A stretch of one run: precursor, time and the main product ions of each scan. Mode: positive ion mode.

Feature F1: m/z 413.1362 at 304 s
m/z: 413.1380 399.2137 398.2475 387.1555 353.0409 343.0201 331.2101 277.2159 272.2165 253.1923 221.1403 214.1700 185.1369 160.9416 159.1146 148.9913 142.9384 137.1001 119.0863 111.9154 93.0661 81.0695
relative abundance: 14 8 9 8 9 9 11 14 8 21 8 10 8 8 10 11 100 10 11 8 12 9

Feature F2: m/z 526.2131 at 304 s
m/z: 500.4984 484.1720 483.0840 461.1561 444.1484 443.1410 425.1086 363.1854 337.2579 315.1992 296.1428 271.2042 254.9612 253.8633 232.9733 199.1409 185.1019 177.0486 173.1303 149.0970 136.9194 127.0400
relative abundance: 21 25 21 25 34 100 30 25 24 29 18 28 17 19 25 29 23 24 17 20 20 17

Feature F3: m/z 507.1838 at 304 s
m/z: 502.1763 484.1561 470.0671 464.1207 459.1147 443.1393 425.1270 408.1182 407.1225 378.1586 343.1350 328.1616 315.2020 300.1421 279.1745 273.2177 270.0628 232.9762 211.9315 154.9325 136.9200 113.9649
relative abundance: 15 18 14 16 28 100 20 17 25 14 26 15 16 25 15 14 14 20 46 28 55 19

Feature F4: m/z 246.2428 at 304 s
m/z: 246.2448 229.0976 227.9699 224.7777 222.9581 222.1182 208.9640 206.1232 202.2142 190.0469 188.0594 173.1317 169.0833 156.1023 133.0308 128.9393 127.1052 107.0838 106.0702 102.0909 98.9847 88.0757
relative abundance: 100 9 7 7 9 7 7 7 6 8 8 9 9 8 7 6 5 7 8 10 7 9

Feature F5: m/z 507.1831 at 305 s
m/z: 485.1812 484.1691 474.1828 444.1443 443.1420 425.1336 344.1349 343.1323 335.2225 329.1722 315.2000 253.1577 243.0745 239.1417 213.9656 211.9267 195.9621 172.9385 154.9301 136.9233 135.0798 93.0733
relative abundance: 15 17 14 25 100 17 22 20 17 26 30 13 14 13 23 18 13 13 19 19 21 16

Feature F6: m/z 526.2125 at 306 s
m/z: 503.2124 502.1811 465.1217 461.1479 444.1497 443.1414 426.1261 425.1223 407.1153 363.1821 346.1721 345.1711 313.1801 299.1380 213.9648 195.9582 189.1310 185.1349 172.9482 164.9206 149.1324 136.9189
relative abundance: 18 13 18 14 16 100 20 18 19 33 17 22 13 17 12 13 12 13 17 19 12 34

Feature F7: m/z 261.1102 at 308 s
m/z: 261.1112 259.1208 235.0517 225.1446 221.1480 215.0200 193.0053 191.1096 183.1375 180.0041 167.0620 165.9881 160.0568 149.0108 127.1129 125.0867 123.0808 121.0623 119.0827 118.9413 90.9604
relative abundance: 100 6 5 7 11 5 5 6 5 6 6 3 3 6 4 9 5 8 4 5 6

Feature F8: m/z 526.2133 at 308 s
m/z: 523.2884 483.0924 444.1413 443.1427 425.1469 421.0650 413.2936 407.1176 374.1358 327.1778 283.1029 245.1326 230.9812 217.0673 214.9559 213.9699 203.1808 203.1095 188.1001 157.1023 154.9276 145.1022
relative abundance: 15 13 22 100 42 13 15 22 13 15 14 12 18 12 14 13 13 13 13 19 12 14

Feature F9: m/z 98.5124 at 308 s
m/z: 96.0116 88.0276 87.0041 77.9971
relative abundance: 17 11 100 5

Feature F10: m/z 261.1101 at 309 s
m/z: 261.1114 244.1906 244.0606 230.0282 228.1302 221.0503 214.2239 208.0388 200.9848 200.2097 200.0844 197.0450 195.0606 178.0876 173.0513 149.0123 145.0692 144.0013 128.0562 98.9717 95.0163 93.0640
relative abundance: 100 11 13 16 10 12 12 15 18 10 13 13 18 14 17 11 9 14 15 17 15 13

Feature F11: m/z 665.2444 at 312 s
m/z: 632.2668 599.7629 595.5155 578.0477 551.1960 533.4075 443.1493 390.2740 359.1312 334.1113 333.1102 316.1465 315.1340 313.0313 297.0893 289.1532 233.0923 215.0887 210.0957 201.0271 188.0748 138.9695
relative abundance: 15 14 14 14 20 16 43 15 14 24 100 24 65 14 16 14 38 15 14 15 41 17

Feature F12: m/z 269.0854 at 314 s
m/z: 253.0737 253.0199 245.1088 239.1163 238.0593 235.0636 223.0945 217.0737 217.0444 209.0232 207.9763 199.0601 197.1166 182.0853 182.0490 181.0853 177.0952 153.1090 137.0974 125.0965 99.0413 97.0603
relative abundance: 45 29 18 16 21 28 22 25 19 16 16 16 29 41 15 100 16 16 27 15 15 18

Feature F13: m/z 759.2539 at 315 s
m/z: 538.1689 537.1630 521.1633 520.1575 519.1529 476.1640 475.1654 431.1732 315.0735 297.0649 285.0724 279.0573 272.0898 271.0858 254.0797 253.0753 236.0666 235.0643 199.0677 184.0746 181.0545 163.0408
relative abundance: 17 58 6 20 100 7 27 16 25 11 8 9 13 85 7 70 12 54 5 4 10 13

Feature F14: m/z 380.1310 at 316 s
m/z: 378.2383 341.0328 316.0787 315.0716 299.0220 297.0617 281.0088 271.0859 271.0433 269.0830 253.0747 241.1094 235.0667 224.1011 223.0998 217.0766 197.1187 182.0930 181.0862 153.0538 140.0689 91.0551
relative abundance: 11 15 10 20 11 6 12 35 7 13 16 7 19 9 43 7 8 9 100 8 12 9

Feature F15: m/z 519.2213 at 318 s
m/z: 519.2197 509.7538 507.4792 504.3065 475.1794 422.1155 400.9948 370.9957 363.1107 343.1851 310.8730 308.0219 289.1365 285.1708 281.1683 271.0319 263.2070 237.1466 237.1293 220.2085 187.1460 148.0829
relative abundance: 100 15 18 13 13 14 10 12 10 31 14 11 10 11 13 11 13 10 11 11 10 11

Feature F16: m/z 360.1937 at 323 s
m/z: 360.1942 354.0079 342.1752 319.0374 317.0992 300.1761 291.1143 276.1970 276.1354 255.1094 231.1162 214.1125 209.1214 204.1200 203.8836 200.1059 184.1110 172.0733 159.0984 157.0926 149.0798 146.1006
relative abundance: 100 12 11 12 10 40 12 13 12 24 14 14 11 11 11 13 11 12 15 20 13 11

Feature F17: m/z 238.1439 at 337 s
m/z: 238.1452 232.0272 225.0418 220.9963 195.1779 181.1236 181.0877 179.1260 178.1234 178.0841 177.0090 166.9469 163.0789 158.9545 157.9992 148.0735 137.0955 136.1113 124.0899 121.0611 119.0833 112.0735
relative abundance: 100 6 6 4 4 4 27 8 64 7 4 4 4 5 4 8 3 8 4 4 8 3

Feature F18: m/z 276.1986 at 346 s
m/z: 263.9121 261.1640 260.1776 259.1701 229.9959 219.0581 201.0483 191.2137 184.9136 181.1566 173.0600 171.0367 168.0207 164.1566 163.1460 144.0576 137.1357 123.1122 117.0705 107.0849 99.0424 97.0995
relative abundance: 12 7 8 100 9 23 46 11 7 16 8 8 6 16 39 7 11 8 9 9 8 7

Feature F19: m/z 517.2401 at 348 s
m/z: 507.4969 503.2476 479.9864 471.1263 440.0497 438.3287 363.2188 359.2263 358.1687 344.1255 341.2039 322.7063 301.2123 296.2384 277.1365 237.8913 212.8624 203.1851 199.0215 184.0678 173.1294 124.0817
relative abundance: 37 17 20 18 23 17 17 24 18 16 39 18 28 18 17 16 24 16 100 18 22 17

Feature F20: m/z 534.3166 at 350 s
m/z: 534.3245 532.8107 531.8120 531.3046 520.3331 519.3333 518.3276 517.2941 516.3075 500.3080 477.2482 476.2483 475.2448 351.2505 337.1187 335.2545 185.0796 184.0732 166.0620 146.9804 124.0820 104.1057
relative abundance: 65 8 19 7 6 22 53 7 36 6 7 10 57 10 6 9 7 100 9 15 8 54

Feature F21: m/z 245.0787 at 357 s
m/z: 245.0802 228.2590 227.0389 225.1921 224.0310 221.1233 206.0655 193.1245 177.0060 169.0792 163.9767 162.9651 145.0111 144.9890 125.9874 123.0788 118.0852 112.1247
relative abundance: 100 8 7 7 8 9 10 10 6 6 7 8 8 8 6 10 7 9

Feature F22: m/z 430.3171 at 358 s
m/z: 430.3187 401.2147 400.1527 385.0812 325.2338 303.2635 287.2207 278.9195 258.1430 252.1914 227.1446 223.2061 223.0315 213.1623 205.1930 184.0797 170.0911 155.1065 149.0561 137.1000 133.9741 85.0276
relative abundance: 100 4 4 4 5 4 5 4 6 4 6 7 4 4 7 4 6 4 3 3 5 22

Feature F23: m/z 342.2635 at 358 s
m/z: 342.2666 340.2555 325.2498 287.2444 284.0876 283.1916 278.2159 276.9748 247.0540 246.0334 245.1541 241.2365 240.2298 231.1084 224.0732 219.0084 181.1629 165.0877 157.0443 133.0905 97.0631 85.0279
relative abundance: 100 3 3 3 3 10 3 3 4 3 3 9 12 3 3 3 8 4 6 3 5 28

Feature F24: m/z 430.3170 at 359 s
m/z: 430.3219 427.7518 337.2315 310.1208 307.0886 291.1511 261.0681 254.2123 247.1254 237.1446 231.1102 227.1381 219.0333 201.1663 177.0379 159.0805 123.1119 123.0805 121.0997 111.1166 107.0531 105.0697
relative abundance: 100 16 14 18 15 15 21 14 15 18 15 15 14 15 15 17 14 21 14 18 14 14

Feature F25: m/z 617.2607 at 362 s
m/z: 617.2667 600.2527 599.2524 582.2439 581.2374 558.0110 540.0126 477.9871 384.3336 383.3295 331.9498 314.1224 313.1226 299.1395 297.1232 286.1294 285.1191 269.1270 257.1271 245.9401 197.1067 170.9644
relative abundance: 83 38 100 28 52 11 14 17 10 13 11 27 22 23 59 10 20 12 11 11 10 10

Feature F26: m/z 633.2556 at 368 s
m/z: 633.2560 429.1686 427.1413 327.1321 326.1283 300.1422 299.1400 285.1246 283.1089 271.1462 271.1100 257.1269 255.1139 253.1288 240.1201 239.1151 237.1126 227.1170 226.1066 225.0979 197.1015 190.0862
relative abundance: 100 10 4 9 6 11 55 5 4 7 4 5 14 4 4 7 4 5 5 6 4 5

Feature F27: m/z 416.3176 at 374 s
m/z: 416.3183 380.2335 341.2821 334.1547 333.1650 331.2060 326.9829 326.0189 323.2697 288.0279 275.1384 252.0972 241.2037 229.1936 213.1647 191.1354 180.9599 161.1326 160.1171 147.1206 123.1180 87.0962
relative abundance: 100 12 21 12 11 19 10 11 14 11 10 11 11 12 16 18 17 26 12 13 11 13

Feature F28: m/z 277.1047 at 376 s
m/z: 277.1088 275.3150 265.1214 259.0115 249.0882 236.1274 235.1382 223.1719 218.0751 192.0186 181.1647 173.0949 161.1303 159.0101 157.0206 149.1343 145.1048 112.9904 101.0234 95.0829
relative abundance: 100 11 14 11 12 8 10 15 4 13 10 8 7 8 10 11 8 10 12 9

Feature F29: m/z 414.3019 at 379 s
m/z: 414.3053 412.3076 396.3194 371.0010 336.1807 334.2376 313.2156 275.2069 255.1406 251.1403 245.1871 231.1175 229.1543 215.1764 212.1318 187.1442 166.1011 161.1296 159.1176 123.1166 95.0829 76.0322
relative abundance: 100 31 21 14 18 17 19 14 16 18 39 14 14 34 18 23 16 20 14 14 14 13

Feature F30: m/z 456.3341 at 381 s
m/z: 456.3360 423.6762 354.1450 347.0951 343.2579 326.0933 299.1129 293.1718 267.2431 237.0249 204.1529 200.1418 193.0535 190.1174 186.1295 166.1268 149.1319 149.0976 134.1029 121.1015 119.0829 97.0997
relative abundance: 100 16 16 24 15 19 16 21 18 19 15 16 16 15 17 16 23 17 17 21 15 18

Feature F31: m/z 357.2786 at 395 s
m/z: 357.2814 275.1999 255.0119 221.1126 204.1801 185.1144 181.1265 177.9866 177.1580 165.0805 161.1233 147.1147 145.1023 137.0969 135.1162 130.0966 129.1023 121.1021 120.0871 105.0696 95.0869 81.0656
relative abundance: 100 14 10 9 10 9 19 9 11 14 12 18 15 11 14 9 12 14 10 10 10 9

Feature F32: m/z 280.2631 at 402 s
m/z: 280.2616 263.2455 262.2513 250.2545 248.9332 245.2242 245.0174 238.0112 235.1673 233.0858 210.9612 208.8601 201.0471 193.0907 181.0619 121.0606 110.0699 96.0775 95.0856
relative abundance: 100 9 12 7 4 7 6 9 5 8 7 5 4 8 6 7 8 8 8

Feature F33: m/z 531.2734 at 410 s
m/z: 531.2767 411.1738 397.1999 264.1365 263.1295 135.0824 133.0646 120.0899 119.0856 118.0855 111.0467 107.0849
relative abundance: 11 3 3 3 8 3 12 15 100 4 3 2

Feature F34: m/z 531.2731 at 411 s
m/z: 528.3350 514.2888 507.1861 493.2774 454.6619 435.1494 415.2543 415.2115 401.2981 313.6635 282.1429 281.1364 279.9659 277.1087 230.0890 183.0909 133.0608 119.0862 119.0430 118.0913 111.0407 91.0503
relative abundance: 28 12 13 10 11 10 13 14 11 10 19 14 10 12 13 10 11 100 15 20 20 13

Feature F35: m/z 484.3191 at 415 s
m/z: 484.3193 479.2683 470.3319 442.3338 441.3365 441.2920 440.3326 425.2534 382.2588 381.2523 363.2411 363.1726 336.2537 335.2512 298.9717 244.0780 239.1579 197.0265 185.0976 129.0453 127.0312 126.0235
relative abundance: 66 10 9 16 54 8 100 11 22 44 26 8 18 23 9 8 8 11 26 13 20 13

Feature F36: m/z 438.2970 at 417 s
m/z: 438.3025 436.7388 408.3525 393.3131 364.9635 286.1421 277.2177 276.9428 262.8795 236.0687 211.9360 184.0749 179.0183 166.0588 161.1302 136.9307 121.0994 105.0728 104.1012 97.1008 87.0998 86.0957
relative abundance: 67 3 4 5 5 6 4 5 3 4 3 100 5 4 5 4 5 4 4 3 6 11

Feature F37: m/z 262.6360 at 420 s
m/z: 256.0017 255.0054 241.0377 210.9636 198.9633 195.1156 184.0218 180.9575 167.1116 166.9854 159.0488 158.9442 150.0666 149.0100 109.1068 104.1058 86.0960 83.0220 81.0647
relative abundance: 100 44 37 26 41 56 50 46 32 56 37 22 38 41 60 99 36 40 14

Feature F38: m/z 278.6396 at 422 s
m/z: 273.9190 272.1395 259.1276 256.0130 242.1306 240.0995 199.9618 184.0769 181.0297 180.9604 177.1549 166.0585 163.0700 154.0287 143.0849 139.0074 130.0757 126.0048 121.0998 113.9902 86.0966 81.0687
relative abundance: 42 52 32 51 37 51 34 100 47 32 38 42 33 33 34 39 43 35 32 35 85 41

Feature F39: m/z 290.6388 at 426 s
m/z: 265.0847 241.1031 240.0995 218.7994 198.9713 195.0359 184.0721 181.0253 165.0079 163.9499 151.1126 150.0421 136.9309 135.1142 129.0649 112.9844 107.0828 104.1059 95.0846 86.0949 84.9576 81.0670
relative abundance: 12 16 36 15 13 12 100 14 15 12 12 13 14 13 14 18 12 14 26 29 11 12

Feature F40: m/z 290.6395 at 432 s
m/z: 282.1364 244.0269 240.1008 216.9771 210.9664 198.9682 192.9562 190.9665 184.0735 180.9580 162.9461 154.9428 149.0108 136.9312 131.0024 129.0723 124.9974 118.9198 112.9921 105.0704 104.1064 86.0952
relative abundance: 10 12 31 10 17 13 15 9 100 25 26 13 9 17 23 10 10 11 15 10 64 15

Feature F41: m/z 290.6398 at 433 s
m/z: 282.1343 240.1037 211.0848 198.9680 192.9539 184.0752 180.9534 172.9500 167.0493 166.0620 162.9469 154.9416 136.9339 131.0000 128.9868 118.9188 112.9912 111.0829 104.1071 91.0561 86.0859 77.0212
relative abundance: 13 40 12 14 29 40 34 16 12 15 32 13 12 23 13 18 36 12 100 16 15 13

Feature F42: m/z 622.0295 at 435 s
m/z: 622.0282 619.3220 585.1252 569.2710 540.0023 477.9874 475.9944 455.9879 415.9745 393.9713 352.9367 311.9431 291.9361 290.9268 287.9500 282.2817 245.9323 229.9200 228.9117 206.9769 184.0712 164.9603
relative abundance: 100 4 4 4 14 6 5 3 3 3 4 5 6 5 6 9 6 5 4 4 9 4

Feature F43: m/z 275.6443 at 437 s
m/z: 270.9709 263.0719 256.0019 240.0959 237.9846 214.9382 213.9380 206.9251 184.0735 166.0602 158.0072 154.9451 151.0177 148.9748 130.9995 111.1179 104.1070 98.0682 97.0466 86.0945 84.0855 81.0685
relative abundance: 19 17 31 45 17 20 17 18 100 16 17 19 16 16 17 30 24 16 20 55 17 22

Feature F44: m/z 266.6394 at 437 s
m/z: 244.0323 240.1008 210.9696 208.0070 198.9701 192.9574 184.0734 180.9549 172.9513 163.0190 162.9499 162.9276 149.0328 149.0143 136.9283 128.9821 112.9892 104.1058 100.9969 97.0238 86.0947 83.0859
relative abundance: 19 51 22 12 18 26 95 29 16 24 18 15 13 13 17 11 58 100 12 15 33 22

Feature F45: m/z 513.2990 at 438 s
m/z: 513.2974 483.7558 477.3101 476.2410 465.1967 458.2386 457.2327 447.1792 417.2390 360.6866 329.1931 321.2704 311.2598 311.1836 293.1799 198.9667 184.0741 151.1534 146.9811 105.1089 104.1076 86.0963
relative abundance: 68 7 4 4 4 11 100 4 6 4 5 4 19 4 4 4 23 4 18 4 88 16

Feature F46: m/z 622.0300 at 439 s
m/z: 622.0269 620.3918 619.2812 558.0208 540.0042 495.8245 475.9887 415.9656 393.9733 365.1869 352.9392 289.9402 287.2462 283.0211 274.9334 267.9434 245.9337 228.9096 212.9197 186.9642 184.0737 104.1058
relative abundance: 100 4 6 4 16 3 3 6 5 3 3 4 4 6 6 4 4 4 5 5 9 5

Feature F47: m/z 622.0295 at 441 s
m/z: 622.0296 540.0026 477.9826 475.9913 455.9934 362.2791 361.2766 331.9456 291.9366 290.9285 289.9470 287.9447 269.9370 265.9488 247.9392 245.9360 228.9092 227.9268 184.0753 149.0999 119.0866 91.0565
relative abundance: 100 14 3 6 5 4 28 4 4 5 4 4 6 4 5 7 3 7 4 4 4 4

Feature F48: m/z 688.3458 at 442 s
m/z: 688.3521 672.3414 670.3378 653.3281 652.3253 634.3124 605.3149 604.3058 587.3010 586.3014 481.2365 385.2730 276.0568 220.0360 206.1033 188.0930 170.0850 159.1182 152.0701 140.0719 122.0599 119.0849
relative abundance: 100 15 39 16 40 35 54 73 11 22 13 72 12 17 23 61 11 11 13 24 11 13

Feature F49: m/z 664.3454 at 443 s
m/z: 664.3508 647.3465 646.3317 628.3351 610.3193 581.3099 580.3026 563.2997 562.3009 470.9754 362.2766 361.2734 355.1577 294.0776 286.9867 236.9831 189.0992 188.0889 143.0841 123.0455 120.0773 85.0648
relative abundance: 71 22 54 48 29 66 100 31 31 20 22 42 20 40 31 22 22 99 21 20 23 26

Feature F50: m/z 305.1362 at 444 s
m/z: 305.1358 303.3131 303.2199 300.0952 298.8926 287.9074 285.2905 256.0011 255.2832 225.9330 224.9609 223.1644 223.0721 195.1475 176.1403 175.1200 175.0344 168.0472 93.0712 86.0949 86.0595 81.0711
relative abundance: 100 13 3 5 3 6 5 3 4 5 3 3 4 4 3 6 4 4 6 4 9 5

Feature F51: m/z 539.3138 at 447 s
m/z: 539.3116 483.2486 337.2744 184.0734 146.9822 124.9991 104.1069 86.0958
relative abundance: 10 9 9 100 15 13 9 7

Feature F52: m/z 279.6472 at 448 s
m/z: 241.0964 240.1000 236.0058 231.0869 223.1321 222.0246 219.2092 216.9779 207.0844 204.0469 184.0757 181.0252 179.1031 167.0556 162.9465 149.0252 133.0641 124.9999 112.9935 104.1086 86.0949 86.0705
relative abundance: 13 100 9 9 9 12 11 9 10 10 30 22 9 20 13 9 19 39 9 12 25 12

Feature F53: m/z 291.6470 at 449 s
m/z: 283.1422 255.1270 249.1871 240.0990 233.1522 226.0121 216.9803 211.0673 198.9669 184.0731 181.0244 180.9583 172.9500 166.0646 162.9478 154.9384 130.9980 124.9994 118.9206 112.9899 104.1064 86.0970
relative abundance: 13 12 18 58 11 8 9 7 10 100 10 12 8 9 38 8 9 36 13 20 49 28

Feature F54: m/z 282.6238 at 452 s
m/z: 268.0919 246.9936 243.1350 240.0385 228.9786 215.0482 210.9675 201.0961 192.9567 190.9636 174.9478 172.9512 167.0483 154.9426 144.0211 137.1216 136.9315 120.9405 118.9200 112.9914 95.0838 85.0277
relative abundance: 12 15 17 12 51 13 16 11 53 16 14 44 15 30 13 12 100 13 67 18 17 11

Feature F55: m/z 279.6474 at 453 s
m/z: 240.1008 228.9815 216.9751 210.9702 198.9675 192.9577 184.0741 181.0282 180.9585 166.0650 162.9474 158.0391 154.9411 136.9316 131.0014 125.0011 118.9196 112.9908 104.1063 95.0848 86.0964 81.0710
relative abundance: 24 8 10 14 9 12 100 8 30 13 37 8 14 34 15 18 13 36 46 13 17 11

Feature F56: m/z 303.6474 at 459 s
m/z: 294.8339 283.1559 258.0616 240.1009 216.9459 216.1853 200.0683 184.0714 176.0401 175.0317 147.1206 145.1022 142.9783 135.9246 133.0994 124.9965 119.0865 104.1077 95.0928 92.0569 86.0960 83.0253
relative abundance: 21 22 17 60 17 20 22 100 20 20 17 44 19 25 28 21 24 37 22 25 17 23

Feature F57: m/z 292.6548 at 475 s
m/z: 273.9917 258.0416 240.1039 224.1027 221.1223 211.0666 210.9648 207.0667 198.9642 184.0750 180.9596 175.1480 170.9125 163.0151 162.9454 136.9321 135.1219 119.0873 112.9912 104.9825 104.1081 86.0971
relative abundance: 13 16 62 12 13 18 17 12 12 100 18 13 15 13 16 15 12 12 25 12 40 29

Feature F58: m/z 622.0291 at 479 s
m/z: 622.0294 596.2368 590.9040 540.0058 522.3627 477.9891 394.9783 373.1616 349.2360 311.9530 301.9645 289.9420 287.9497 270.9220 269.9272 246.9223 229.9177 228.9128 227.9274 212.9173 184.0712 152.0668
relative abundance: 100 3 3 11 3 9 3 3 4 4 3 3 4 3 4 4 6 5 3 4 9 4

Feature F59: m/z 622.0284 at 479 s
m/z: 622.0284 558.0239 540.0164 475.9832 416.9788 393.9865 391.9753 385.0137 375.8794 352.9377 349.9656 309.9447 287.9519 283.0195 267.9409 252.9263 212.9151 207.9530 186.9607 184.0724 137.0292 104.1067
relative abundance: 100 4 12 3 3 4 4 3 3 3 3 4 3 3 4 3 4 3 3 6 3 5

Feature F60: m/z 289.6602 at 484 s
m/z: 283.1418 272.9857 256.0030 252.9572 241.0992 240.0997 237.9867 224.1082 214.9407 184.0732 181.0255 162.9499 154.9640 140.9814 124.9978 112.9899 104.1095 97.1001 95.0854 86.0944 83.0869 81.0678
relative abundance: 10 12 27 12 13 100 10 16 28 49 17 14 11 14 16 26 23 17 10 21 14 28

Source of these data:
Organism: Homo sapiens
Instrument: maXis 4G
Preparation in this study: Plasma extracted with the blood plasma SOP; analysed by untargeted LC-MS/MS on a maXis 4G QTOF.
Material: blood plasma
Clinical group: healthy
Title: Nobel twin study blood plasma
